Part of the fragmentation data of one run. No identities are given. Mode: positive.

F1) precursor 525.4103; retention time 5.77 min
165.103:7 181.049:6 207.015:7 209.114:13 216.143:9 248.018:6 266.999:10 270.199:6 300.073:9 331.307:18 367.272:7 369.273:10 378.282:10 463.306:9 503.166:7 522.591:100 523.407:9 523.604:28

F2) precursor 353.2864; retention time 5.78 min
76.999:7 79.014:5 95.011:12 99.057:8 111.060:5 117.069:9 121.065:5 129.071:7 131.083:14 147.080:9 295.279:10 313.291:29 314.291:5 331.301:100 332.297:16 349.317:14 351.201:5 353.287:13

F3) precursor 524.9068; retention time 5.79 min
133.074:8 184.000:9 221.104:13 225.042:8 232.034:10 269.238:11 272.099:8 331.299:32 368.271:11 377.288:14 379.776:10 489.458:11 508.497:8 522.597:100 522.910:8 523.244:14 523.289:9 524.908:17

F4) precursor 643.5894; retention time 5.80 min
137.002:6 153.001:10 154.009:4 171.012:4 243.068:5 283.173:5 330.164:4 391.306:24 392.309:11 393.307:5 407.296:5 423.195:4 475.195:5 565.323:5 580.838:4 625.562:5 641.487:16 643.588:100

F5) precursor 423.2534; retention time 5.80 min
123.039:56 152.003:39 181.050:44 191.000:41 193.002:55 199.000:48 212.994:38 224.094:36 305.184:38 309.138:38 337.285:38 359.194:47 375.220:68 377.235:70 379.212:36 379.248:55 395.232:100 421.229:91

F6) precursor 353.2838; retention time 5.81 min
75.024:6 97.095:6 101.036:5 132.089:4 136.087:4 147.081:9 295.280:6 313.294:29 331.303:100 332.308:15 349.316:10 351.221:7

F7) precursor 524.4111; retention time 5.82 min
227.089:8 236.007:8 267.013:7 295.187:8 298.353:9 303.168:8 306.133:8 307.256:8 331.306:36 351.230:10 353.190:7 368.274:11 377.274:8 377.779:18 478.212:9 507.409:9 522.596:100 524.417:13

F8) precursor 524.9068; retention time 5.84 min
191.001:5 197.073:6 238.959:5 239.111:5 331.306:25 332.312:13 333.315:5 349.314:6 366.775:6 378.270:11 408.315:5 488.373:5 495.823:6 521.605:6 522.597:100 522.952:5 523.269:6 523.404:7

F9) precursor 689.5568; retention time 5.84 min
223.065:11 331.305:30 355.069:14 357.061:20 361.026:16 367.271:17 367.772:14 377.271:13 388.232:15 431.089:20 523.417:17 524.410:37 524.914:100 525.409:83 525.909:20 526.402:14 526.913:22 686.433:12

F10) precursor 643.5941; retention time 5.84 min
118.995:6 121.013:14 137.007:13 143.064:6 152.998:6 171.008:16 271.115:6 305.876:10 313.163:7 374.309:6 389.303:6 391.306:39 392.307:16 621.433:6 641.467:10 641.576:6 641.898:8 643.593:100

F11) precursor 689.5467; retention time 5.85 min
299.068:13 331.306:44 332.311:26 371.096:14 373.101:20 446.119:17 523.414:59 523.917:24 524.410:100 524.909:74 525.409:75 525.910:33 526.411:39 536.428:13 644.577:14 645.557:13 686.456:16 686.637:26

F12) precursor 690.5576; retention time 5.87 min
77.001:12 115.072:13 223.066:12 331.298:29 332.302:23 356.072:14 377.777:18 378.272:17 522.912:15 523.420:35 523.905:24 524.411:85 524.915:54 525.408:100 525.907:57 526.411:34 527.409:18 537.410:13

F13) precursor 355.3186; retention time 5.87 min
77.000:14 83.078:11 121.069:10 128.094:9 131.084:14 135.082:10 147.076:16 223.096:9 254.302:9 295.295:9 311.273:14 313.290:76 314.300:24 315.296:8 331.301:100 332.303:27 349.311:16 353.281:14

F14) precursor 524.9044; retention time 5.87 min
178.935:7 185.994:7 193.026:7 230.151:8 279.122:11 301.061:6 309.138:8 331.311:14 332.297:9 366.760:8 369.772:9 432.767:7 473.169:7 486.138:8 522.594:100 522.893:9 523.226:7 523.340:8

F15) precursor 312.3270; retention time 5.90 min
124.071:5 137.092:7 149.055:24 152.070:7 163.981:4 170.156:7 174.090:4 183.049:4 198.084:4 213.140:5 234.197:7 237.111:5 257.236:4 292.123:5 294.214:7 310.286:4 310.314:16 312.328:100

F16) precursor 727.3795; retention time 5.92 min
283.035:4 321.052:4 337.104:100 338.106:32 339.105:5 365.131:8 413.266:11 417.203:5 512.013:4 685.359:5 685.431:12 686.418:4

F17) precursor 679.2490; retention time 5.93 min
337.101:39 338.109:12 338.344:8 365.135:100 366.141:37

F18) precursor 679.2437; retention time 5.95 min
117.088:5 337.105:67 338.113:13 365.136:100 366.142:32 367.135:5

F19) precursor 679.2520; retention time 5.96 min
337.103:47 338.106:8 365.135:100 366.141:25 367.148:4

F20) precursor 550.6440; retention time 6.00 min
83.044:34 219.208:39 223.067:33 273.110:56 298.342:100 322.124:53 325.152:34 337.109:48 339.186:34 352.182:34 377.202:78 433.248:48 482.999:36 529.031:47 531.394:36 535.510:44 548.500:39 548.626:92

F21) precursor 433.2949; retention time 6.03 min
178.999:15 180.975:10 194.993:15 197.010:33 198.992:12 210.988:9 213.005:40 214.988:16 216.994:9 229.002:20 231.003:8 249.078:8 267.094:17 281.109:18 282.113:13 283.082:9 351.187:8 433.299:100

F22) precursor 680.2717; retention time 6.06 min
337.105:47 338.113:7 365.135:100 366.137:21

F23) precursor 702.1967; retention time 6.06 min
223.060:52 225.045:25 268.988:17 297.086:17 299.062:65 337.107:27 355.069:91 356.068:24 359.027:52 365.138:49 371.100:100 372.106:39 373.097:24 429.091:35 430.077:17 431.088:25 445.120:72 446.127:16

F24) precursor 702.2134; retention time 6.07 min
223.063:34 281.052:13 285.007:21 297.082:25 299.061:27 355.071:62 356.071:18 357.065:10 359.025:24 361.027:10 371.100:100 372.101:39 373.100:27 429.091:25 430.089:11 445.118:47 446.122:23 447.117:10

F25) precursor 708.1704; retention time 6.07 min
225.062:4 297.088:3 299.074:3 300.052:3 337.100:3 357.071:6 365.138:18 366.137:5 372.113:6 373.104:6 374.104:6 375.096:4 430.093:5 431.083:3 432.082:4 446.125:3 448.126:5 708.171:100

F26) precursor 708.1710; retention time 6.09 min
97.062:6 224.064:6 299.073:10 301.068:5 355.073:12 357.072:4 365.137:55 366.136:20 367.138:9 371.137:5 372.106:5 373.096:6 374.089:4 431.102:4 432.086:6 448.119:4 706.525:5 708.168:100

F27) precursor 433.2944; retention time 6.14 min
179.002:6 194.993:6 195.999:2 197.007:7 198.987:9 210.990:8 213.008:11 214.988:5 228.997:9 249.075:3 267.093:3 281.102:14 283.085:5 301.096:2 351.186:2 431.262:2 431.394:2 433.298:100

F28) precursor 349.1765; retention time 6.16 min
85.055:69 165.090:58 168.036:49 178.080:38 206.080:42 226.874:51 232.137:62 245.119:100 246.984:40 282.941:42 296.187:38 312.077:49 329.323:49 347.097:49

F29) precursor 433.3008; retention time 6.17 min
179.002:4 194.994:4 197.007:6 198.987:2 210.988:3 213.004:11 214.002:2 214.986:3 228.998:10 231.020:2 249.073:2 267.087:3 268.097:3 281.104:7 283.088:3 351.183:4 380.785:2 433.299:100

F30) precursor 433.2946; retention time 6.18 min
178.999:4 180.974:4 182.990:5 194.994:8 197.010:7 213.007:19 214.004:5 214.985:7 228.997:7 231.011:5 247.009:5 267.089:7 281.103:10 283.087:6 297.091:4 299.077:4 351.191:4 433.299:100

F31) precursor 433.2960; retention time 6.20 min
179.001:7 194.996:16 196.975:3 197.006:5 198.990:5 210.989:3 213.005:15 214.009:4 214.987:3 215.001:3 229.002:12 249.080:3 267.089:14 268.092:3 281.104:8 297.095:4 301.098:3 433.300:100

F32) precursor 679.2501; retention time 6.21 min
337.106:45 338.114:6 365.136:100 366.140:21 367.156:4

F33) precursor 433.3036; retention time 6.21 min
164.981:4 178.995:4 180.988:3 194.994:7 196.988:3 197.011:7 213.008:10 214.007:4 214.988:3 229.000:13 231.011:6 247.012:7 267.086:7 281.109:11 282.105:6 297.099:5 351.181:4 433.299:100

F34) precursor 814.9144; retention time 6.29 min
157.101:20 157.117:15 175.133:22 233.176:24 239.098:20 299.060:25 337.104:100 338.110:17 355.067:25 356.077:23 360.026:16 438.280:19 447.288:14 467.310:14 496.336:18 563.371:15 584.401:16 612.423:14

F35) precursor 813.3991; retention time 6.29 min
99.076:13 149.041:13 186.126:15 206.138:17 273.187:14 299.056:21 337.104:100 338.100:21 355.066:37 356.076:14 359.026:21 380.244:31 438.292:19 438.787:16 447.292:19 467.301:18 496.819:14 690.483:15

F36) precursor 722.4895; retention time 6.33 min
162.981:7 384.128:7 439.209:12 445.029:9 495.267:28 551.332:53 552.332:14 553.554:7 607.392:82 607.461:7 608.398:35 647.747:7 663.456:100 664.450:56 665.448:7 675.434:7 685.431:41 686.440:8

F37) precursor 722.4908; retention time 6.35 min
439.202:9 495.265:15 496.273:7 551.326:25 552.330:12 607.389:36 608.392:17 609.398:4 663.453:100 664.460:40 665.458:10 685.439:14 686.436:6

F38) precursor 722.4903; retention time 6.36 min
383.139:6 439.207:12 495.267:21 496.269:11 551.330:28 552.331:13 607.391:45 608.396:16 609.398:5 663.453:100 664.458:52 665.457:13 685.435:22 686.442:7

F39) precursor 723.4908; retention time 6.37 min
439.203:4 495.266:21 496.268:5 551.330:28 552.334:8 607.391:37 608.398:13 663.456:100 664.456:42 665.459:11 685.435:27 686.439:12

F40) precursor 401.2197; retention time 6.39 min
135.022:12 141.989:11 149.986:12 163.072:26 199.067:11 278.082:13 329.919:12 342.020:15 352.678:100 353.179:70 353.678:82 354.178:28 354.675:14 368.001:15 378.005:35 387.006:14 389.714:13 399.314:25

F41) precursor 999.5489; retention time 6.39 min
337.105:100 338.112:21 339.119:4 685.441:10 686.430:4

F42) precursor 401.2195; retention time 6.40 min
111.073:10 147.115:11 163.072:34 199.076:19 224.975:9 262.052:11 327.984:17 347.994:13 352.679:100 353.169:21 353.685:9 354.183:10 354.674:16 378.005:22 389.711:10 399.260:10 399.304:32 401.223:21

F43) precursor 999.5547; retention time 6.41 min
337.104:100 338.108:20 685.440:17 686.439:11

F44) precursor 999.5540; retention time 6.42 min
337.104:100 338.107:13 685.433:15

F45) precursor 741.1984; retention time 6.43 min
167.054:21 225.042:12 239.094:23 240.091:10 281.050:17 299.061:100 300.060:25 301.055:14 355.070:21 356.069:10 359.032:27 361.030:10 416.035:9 429.090:36 430.091:11 503.111:48 504.108:30 505.111:20

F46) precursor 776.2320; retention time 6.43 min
223.064:44 225.044:27 285.009:33 297.083:36 299.061:68 300.064:24 355.071:100 356.073:61 359.029:36 360.029:24 371.102:99 372.100:52 373.094:26 429.087:33 445.122:67 446.124:20 503.120:20 504.105:25

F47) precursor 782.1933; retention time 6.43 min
124.087:19 225.060:27 301.067:25 355.077:33 356.071:24 357.067:43 358.075:20 360.028:19 371.099:57 372.099:44 373.094:53 429.088:19 430.092:20 431.083:18 446.124:22 447.115:24 663.454:22 782.192:100

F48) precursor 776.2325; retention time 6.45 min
223.062:23 285.011:10 297.083:19 299.061:41 301.061:10 355.069:60 356.072:31 359.026:14 360.026:10 371.100:100 372.104:40 373.096:28 429.085:22 431.084:11 445.124:37 446.121:22 447.118:11 503.111:20

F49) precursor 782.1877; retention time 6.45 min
281.053:12 283.054:12 287.003:17 299.065:23 300.063:12 337.103:18 355.074:25 356.068:25 357.068:27 371.098:14 372.098:23 373.104:38 374.100:13 417.025:16 431.095:15 447.122:13 663.455:21 782.187:100

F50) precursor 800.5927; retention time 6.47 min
99.076:49 108.081:43 115.070:23 117.087:100 137.104:30 157.119:18 166.124:42 175.131:96 176.132:21 215.158:12 224.171:21 233.175:52 291.218:28 291.729:12 337.101:13 349.262:17 547.479:13 581.427:15

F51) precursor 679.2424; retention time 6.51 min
115.067:4 337.106:33 338.109:15 365.136:100 366.138:40

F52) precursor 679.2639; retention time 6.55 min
137.104:4 264.274:5 337.106:65 338.110:17 339.111:7 365.137:100 366.143:37 664.461:5

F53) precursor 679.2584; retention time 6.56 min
337.107:33 338.109:15 365.135:100 366.142:25

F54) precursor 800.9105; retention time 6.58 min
99.073:17 101.092:41 108.084:25 117.087:100 137.105:35 157.118:12 173.116:12 175.132:88 176.135:11 204.153:27 233.176:47 253.186:16 291.190:13 337.097:12 349.259:31 350.265:17 425.316:12 465.333:19

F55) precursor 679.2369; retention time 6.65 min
337.102:34 338.111:11 365.135:100 366.138:20 367.142:7 677.438:4

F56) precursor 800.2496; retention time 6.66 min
87.037:16 108.079:17 115.074:21 117.087:67 118.092:14 137.103:9 157.118:8 166.128:14 173.115:9 175.131:100 233.173:23 291.217:23 337.098:8 349.257:9 416.805:9 581.422:7 658.484:8 774.573:8

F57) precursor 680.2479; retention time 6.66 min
337.107:41 338.107:8 365.135:100 366.146:16 367.142:9

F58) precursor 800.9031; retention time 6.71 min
101.093:16 108.082:17 117.086:66 118.092:13 137.105:16 157.115:13 159.139:12 166.125:26 175.131:100 176.138:22 203.148:10 204.156:16 233.174:26 273.170:10 291.213:22 349.774:13 367.230:15 483.366:11

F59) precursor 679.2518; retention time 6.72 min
337.103:24 338.102:9 365.135:100 366.140:26

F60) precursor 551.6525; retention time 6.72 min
97.098:52 195.208:56 251.183:52 285.014:63 298.341:100 305.111:48 337.105:76 357.303:43 365.135:59 372.050:44 431.214:69 460.464:50 467.721:44 525.924:44 530.529:54 535.414:44 539.414:46 548.618:81

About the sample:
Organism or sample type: Homo sapiens
MS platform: maXis
Run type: standard
Project: DrugMetabolism
MassIVE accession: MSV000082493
